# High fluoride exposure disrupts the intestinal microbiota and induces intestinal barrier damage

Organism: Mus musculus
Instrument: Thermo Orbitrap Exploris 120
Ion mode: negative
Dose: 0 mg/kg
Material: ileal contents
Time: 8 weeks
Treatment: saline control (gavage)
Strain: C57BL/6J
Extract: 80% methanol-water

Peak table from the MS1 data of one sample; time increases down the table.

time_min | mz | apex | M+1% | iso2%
5.44 | 466.3071 | 3.6e6 | - | -
5.44 | 400.2154 | 2.9e6 | - | -
5.44 | 87.1764 | 2.6e6 | - | -
5.44 | 591.1351 | 2.2e6 | 46 | 16
5.44 | 477.3034 | 1.2e6 | 35 | -
5.44 | 857.5958 | 1.1e6 | 65 | 24
5.44 | 463.2879 | 1.1e6 | - | -
5.44 | 784.5426 | 1.1e6 | - | -
5.44 | 87.0629 | 7.9e5 | - | -
5.44 | 87.2878 | 6.6e5 | - | -
5.44 | 265.1474 | 5.2e5 | - | -
5.44 | 916.5678 | 4.7e5 | 51 | -
5.44 | 512.1816 | 4.6e5 | - | -
5.45 | 776.5129 | 1.2e6 | - | -
5.45 | 883.5006 | 6.8e5 | 75 | 109
5.45 | 425.2449 | 6.6e5 | - | -
5.45 | 510.1842 | 1.2e6 | - | -
5.45 | 554.3456 | 1.2e6 | 28 | -
5.45 | 814.5501 | 9.2e5 | 72 | 13
5.45 | 489.1941 | 5.9e5 | 37 | -
5.45 | 504.3689 | 5.8e5 | 33 | -
5.46 | 539.2153 | 1.0e6 | - | -
5.46 | 736.5181 | 1.6e6 | - | -
5.46 | 537.2152 | 6.1e5 | - | -
5.47 | 612.3299 | 1.8e6 | 33 | 10
5.47 | 476.2778 | 5.5e5 | - | -
5.47 | 493.3527 | 5.1e5 | - | -
5.47 | 482.2515 | 1.7e6 | - | -
5.47 | 500.2776 | 7.7e5 | 27 | -
5.47 | 199.8046 | 3.8e6 | - | -
5.47 | 335.2221 | 1.4e6 | 31 | -
5.47 | 538.3526 | 1.0e6 | 52 | -
5.48 | 470.3479 | 7.4e5 | 33 | -
5.48 | 192.9285 | 5.1e5 | - | -
5.48 | 317.2115 | 5.0e5 | - | -
5.48 | 588.3300 | 1.3e6 | 34 | -
5.48 | 485.3265 | 1.1e6 | 31 | -
5.48 | 606.5096 | 8.3e5 | - | -
5.48 | 201.8017 | 8.2e5 | - | -
5.48 | 277.1804 | 4.5e5 | - | -
5.49 | 371.2542 | 2.3e6 | 21 | -
5.49 | 564.3304 | 8.8e5 | 29 | -
5.49 | 449.2894 | 6.4e5 | - | -
5.49 | 315.2534 | 4.6e5 | - | -
5.49 | 91.0035 | 3.5e6 | - | -
5.49 | 459.2720 | 2.2e6 | 29 | -
5.50 | 552.1267 | 1.0e6 | - | -
5.50 | 471.1794 | 8.5e5 | 38 | -
5.50 | 764.5494 | 8.4e5 | - | -
5.50 | 520.3022 | 7.4e5 | 40 | -
5.50 | 556.1200 | 4.7e5 | - | -
5.50 | 907.5940 | 1.6e6 | 48 | 24
5.50 | 800.5743 | 1.4e6 | - | -
5.50 | 883.5002 | 1.3e6 | - | -
5.50 | 763.5443 | 8.7e5 | - | -
5.50 | 477.2458 | 7.8e5 | - | -
5.51 | 98.9390 | 2.5e6 | - | -
5.51 | 489.2153 | 2.4e6 | 30 | -
5.51 | 822.5536 | 1.1e6 | - | -
5.51 | 577.3740 | 8.9e5 | - | -
5.51 | 467.3120 | 5.3e5 | - | -
5.51 | 901.5119 | 5.0e5 | - | -
5.51 | 87.2878 | 1.7e6 | - | -
5.51 | 737.5213 | 8.8e5 | - | -
5.51 | 969.6670 | 6.9e5 | 57 | -
5.51 | 778.5179 | 4.6e5 | - | -
5.52 | 799.5709 | 2.4e6 | - | -
5.52 | 554.1236 | 1.0e6 | - | -
5.52 | 438.1983 | 9.5e5 | - | -
5.52 | 603.3418 | 9.3e5 | 33 | -
5.52 | 863.6030 | 8.4e5 | 75 | -
5.52 | 885.5026 | 5.6e5 | - | -
5.52 | 492.7622 | 5.1e5 | 64 | -
5.52 | 109.3234 | 4.9e5 | - | -
5.52 | 99.9257 | 4.9e5 | - | -
5.52 | 780.5483 | 4.8e5 | - | -
5.52 | 857.5955 | 2.7e6 | 47 | 17
5.52 | 454.2792 | 1.6e6 | 29 | -
5.52 | 363.2200 | 1.4e6 | 22 | -
5.52 | 194.9054 | 6.5e5 | - | -
5.52 | 797.5546 | 5.5e5 | - | -
5.52 | 488.2134 | 4.6e5 | - | -
5.52 | 855.5816 | 4.6e5 | - | -
5.52 | 320.2257 | 4.6e5 | - | -
5.53 | 489.1938 | 2.2e6 | 33 | -
5.53 | 430.2615 | 1.9e6 | - | -
5.53 | 839.6011 | 1.4e6 | 65 | 25
5.53 | 507.2045 | 9.5e5 | 41 | -
5.53 | 866.5017 | 9.2e5 | 54 | -
5.53 | 86.8409 | 7.4e5 | - | -
5.53 | 493.3350 | 6.1e5 | - | -
5.53 | 532.2092 | 5.4e5 | - | -
5.53 | 474.3616 | 5.2e5 | - | -
5.53 | 511.1862 | 5.0e5 | - | -
5.53 | 836.4859 | 4.6e5 | - | -
5.53 | 803.5417 | 4.6e5 | - | -
5.53 | 821.5524 | 2.2e6 | - | -
5.53 | 884.5046 | 7.0e5 | - | -
5.53 | 779.5454 | 5.4e5 | - | -
5.53 | 965.7072 | 4.8e5 | 80 | -
5.53 | 507.2261 | 4.5e5 | - | -
5.54 | 425.2456 | 1.4e6 | 31 | 54
5.54 | 277.7695 | 9.3e5 | 21 | 93
5.54 | 511.2242 | 7.7e5 | - | -
5.54 | 547.2362 | 7.3e5 | 49 | -
5.54 | 531.2026 | 6.9e5 | - | -
5.54 | 591.1349 | 2.9e6 | 42 | 13
5.55 | 808.5724 | 4.7e5 | - | -
5.55 | 561.2109 | 4.9e5 | - | -
5.55 | 847.6076 | 2.6e6 | 56 | 19
5.55 | 295.2272 | 1.5e6 | 19 | -
5.55 | 201.8017 | 9.3e5 | - | -
5.55 | 451.2550 | 7.5e5 | - | -
5.56 | 452.2774 | 2.5e6 | - | -
5.56 | 234.8195 | 7.1e5 | - | -
5.56 | 471.3110 | 6.9e5 | - | -
5.56 | 316.7783 | 5.8e5 | 33 | -
5.56 | 295.1396 | 4.9e5 | - | -
5.56 | 555.2411 | 1.3e6 | 45 | 11
5.56 | 337.2378 | 7.3e5 | 16 | -
5.56 | 574.2150 | 5.9e5 | 35 | 24
5.56 | 660.1666 | 5.6e5 | - | -
5.57 | 616.1574 | 4.9e5 | 37 | 104
5.57 | 504.3686 | 3.8e6 | 33 | 8
5.57 | 335.2221 | 9.0e5 | - | -
5.57 | 604.2935 | 7.9e5 | 41 | -
5.57 | 116.9315 | 4.8e5 | - | -
5.57 | 100.9371 | 4.7e5 | - | -
5.58 | 527.3006 | 2.4e6 | 31 | 8
5.58 | 638.2781 | 3.5e6 | 44 | 13
5.58 | 574.3297 | 8.7e5 | 43 | -
5.58 | 612.2601 | 8.2e5 | 48 | -
5.58 | 464.2752 | 6.4e5 | - | -
5.58 | 536.3373 | 5.8e5 | - | -
5.59 | 479.3374 | 5.2e5 | 35 | -
5.59 | 277.1440 | 4.5e5 | - | -
5.59 | 91.0035 | 2.9e6 | - | -
5.60 | 485.3031 | 9.9e5 | 29 | 34
5.60 | 576.3305 | 7.0e5 | 34 | -
5.60 | 568.2670 | 6.4e5 | 30 | -
5.60 | 549.2522 | 6.1e5 | 43 | -
5.60 | 567.2622 | 4.8e5 | - | -
5.61 | 271.2274 | 4.5e5 | - | -
5.62 | 467.2795 | 5.5e5 | 31 | -
5.62 | 403.3207 | 5.2e5 | 24 | -
5.62 | 117.9284 | 3.4e6 | - | -
5.62 | 341.2437 | 1.3e6 | 18 | -
5.62 | 613.3796 | 1.1e6 | 33 | 11
5.62 | 619.4207 | 7.3e5 | 46 | -
5.62 | 763.5762 | 4.5e5 | - | -
5.63 | 606.5096 | 9.1e5 | - | -
5.63 | 510.3253 | 1.9e6 | 33 | -
5.63 | 577.3739 | 1.2e6 | 40 | -
5.63 | 463.2248 | 4.9e5 | - | -
5.64 | 200.8585 | 8.6e5 | - | -
5.64 | 354.1735 | 8.3e5 | 21 | -
5.64 | 341.3052 | 4.8e5 | - | -
5.64 | 383.3523 | 5.1e5 | - | -
5.64 | 314.2329 | 4.6e5 | - | -
5.65 | 101.9336 | 3.3e6 | - | -
5.65 | 447.3108 | 2.5e6 | 29 | -
5.65 | 493.3161 | 2.0e6 | 31 | -
5.65 | 192.9285 | 5.5e5 | - | -
5.65 | 552.2027 | 2.3e6 | 36 | 10
5.66 | 389.2689 | 1.2e6 | 24 | -
5.66 | 699.3802 | 4.6e5 | 39 | -
5.67 | 546.3208 | 1.0e6 | 32 | -
5.67 | 598.3349 | 5.0e5 | 33 | -
5.67 | 173.9258 | 7.6e5 | - | -
5.67 | 947.6091 | 5.4e5 | 49 | -
5.67 | 129.9361 | 5.1e5 | - | -
5.68 | 91.0035 | 2.6e6 | - | -
5.68 | 640.2550 | 2.2e6 | 39 | 10
5.68 | 886.6162 | 1.0e6 | 53 | 20
5.68 | 608.3171 | 1.0e6 | 31 | -
5.68 | 484.3172 | 8.5e5 | 27 | -
5.68 | 530.3013 | 3.2e6 | 28 | 31
5.68 | 613.3797 | 2.0e6 | 36 | 8
5.68 | 688.2603 | 4.5e5 | 40 | 40
5.69 | 465.3217 | 2.0e6 | 36 | -
5.69 | 623.3419 | 7.8e5 | 30 | -
5.69 | 464.2761 | 6.7e5 | 30 | -
5.69 | 790.5594 | 6.7e5 | 36 | -
5.69 | 469.2951 | 2.2e6 | 33 | -
5.69 | 239.0669 | 5.7e5 | - | -
5.70 | 480.3077 | 8.0e5 | 31 | -
5.70 | 101.9335 | 3.6e6 | - | -
5.70 | 436.3172 | 3.2e6 | 30 | 5
5.70 | 91.0035 | 2.7e6 | - | -
5.70 | 488.2468 | 2.6e6 | 29 | 5
5.70 | 536.2425 | 6.5e5 | 37 | -
5.71 | 427.2844 | 7.9e5 | 40 | -
5.71 | 588.1718 | 4.7e5 | 34 | -
5.71 | 460.3172 | 1.9e6 | 35 | -
5.72 | 355.2593 | 2.4e6 | 23 | -
5.72 | 388.2485 | 7.5e5 | 21 | -
5.72 | 455.1843 | 6.6e5 | 27 | -
5.72 | 117.9285 | 2.9e6 | - | -
5.72 | 637.3948 | 1.9e6 | 40 | -
5.72 | 407.2793 | 1.2e6 | 28 | -
